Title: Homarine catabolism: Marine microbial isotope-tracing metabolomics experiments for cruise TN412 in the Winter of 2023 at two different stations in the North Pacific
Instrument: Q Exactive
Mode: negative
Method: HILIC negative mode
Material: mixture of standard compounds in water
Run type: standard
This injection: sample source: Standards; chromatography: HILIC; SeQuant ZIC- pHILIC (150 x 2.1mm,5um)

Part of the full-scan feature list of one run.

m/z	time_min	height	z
111.936	21.06	2.1e4	-
211.912	21.08	2.9e4	-
288.909	21.09	3.8e4	-
173.977	21.09	3.4e4	-
264.412	21.11	3.6e4	2
272.924	21.11	2.7e4	-
187.958	21.12	4.7e4	-
151.039	21.12	3.1e4	-
257.922	21.12	2.4e4	-
115.003	21.14	2.4e4	-
68.013	21.15	1.9e5	-
97.040	21.15	7.4e4	-
82.040	21.15	6.2e4	-
93.008	21.15	4.4e4	-
99.019	21.15	4.2e4	-
112.984	21.15	3.6e4	-
212.876	21.15	2.9e4	-
61.027	21.17	6.5e4	-
61.036	21.17	5.8e4	-
254.425	21.17	4.9e4	-
258.944	21.17	3.4e4	-
221.943	21.19	4.2e4	-
166.952	21.19	2.7e4	-
133.032	21.20	2.6e4	-
348.881	21.23	2.5e4	-
234.434	21.25	3.0e4	-
250.963	21.28	3.7e4	-
117.091	21.30	4.8e4	-
174.974	21.30	4.4e4	-
173.977	21.30	3.7e4	-
115.003	21.30	2.9e4	-
134.960	21.30	2.3e4	-
243.434	21.31	4.5e4	-
288.958	21.31	3.6e4	-
111.936	21.31	3.3e4	-
274.945	21.31	2.4e4	-
208.949	21.33	5.1e4	-
207.948	21.33	4.0e4	-
257.948	21.33	3.9e4	-
233.934	21.33	3.9e4	-
300.924	21.33	3.8e4	-
118.040	21.34	7.8e4	-
171.067	21.34	5.6e4	-
221.445	21.34	5.0e4	-
157.051	21.34	5.0e4	-
123.055	21.36	4.7e4	-
256.424	21.36	4.4e4	-
243.932	21.36	3.0e4	-
199.170	21.36	3.0e4	-
136.051	21.37	1.2e5	-
110.035	21.37	6.9e4	-
175.062	21.37	5.6e4	-
137.035	21.37	4.4e4	-
226.891	21.37	3.7e4	-
179.941	21.37	2.6e4	-
61.027	21.39	6.5e4	-
148.051	21.40	9.1e4	-
163.062	21.40	5.9e4	-
159.067	21.40	4.8e4	-
124.051	21.40	3.9e4	-
162.067	21.40	3.2e4	-
254.425	21.40	2.5e4	-
91.029	21.42	1.8e5	-
92.024	21.42	1.2e5	-
82.029	21.42	9.9e4	-
65.997	21.42	6.5e4	-
93.008	21.42	5.0e4	-
111.019	21.42	4.0e4	-
111.055	21.42	3.8e4	-
108.019	21.42	3.7e4	-
72.008	21.42	2.6e4	-
96.008	21.43	2.8e4	-
102.988	21.43	2.5e4	-
254.924	21.45	3.5e4	-
114.019	21.47	3.3e4	-
133.051	21.48	4.9e4	-
249.971	21.48	3.0e4	-
61.027	21.51	5.8e4	-
143.071	21.51	2.9e4	-
115.003	21.51	2.7e4	-
131.035	21.53	5.6e4	-
130.040	21.53	5.0e4	-
237.124	21.53	3.1e4	-
100.039	21.54	3.1e4	-
134.960	21.54	2.8e4	-
515.158	21.54	2.8e4	-
192.976	21.54	2.7e4	-
256.923	21.56	3.4e4	-
230.967	21.56	2.8e4	-
101.060	21.58	1.6e5	-
121.040	21.58	5.1e4	-
107.024	21.58	4.7e4	-
207.953	21.58	2.0e4	-
312.897	21.59	5.2e4	-
243.932	21.61	4.9e4	-
65.997	21.61	4.8e4	-
254.425	21.61	3.1e4	-
262.912	21.61	3.1e4	-
272.924	21.61	3.0e4	-
95.979	21.61	2.9e4	-
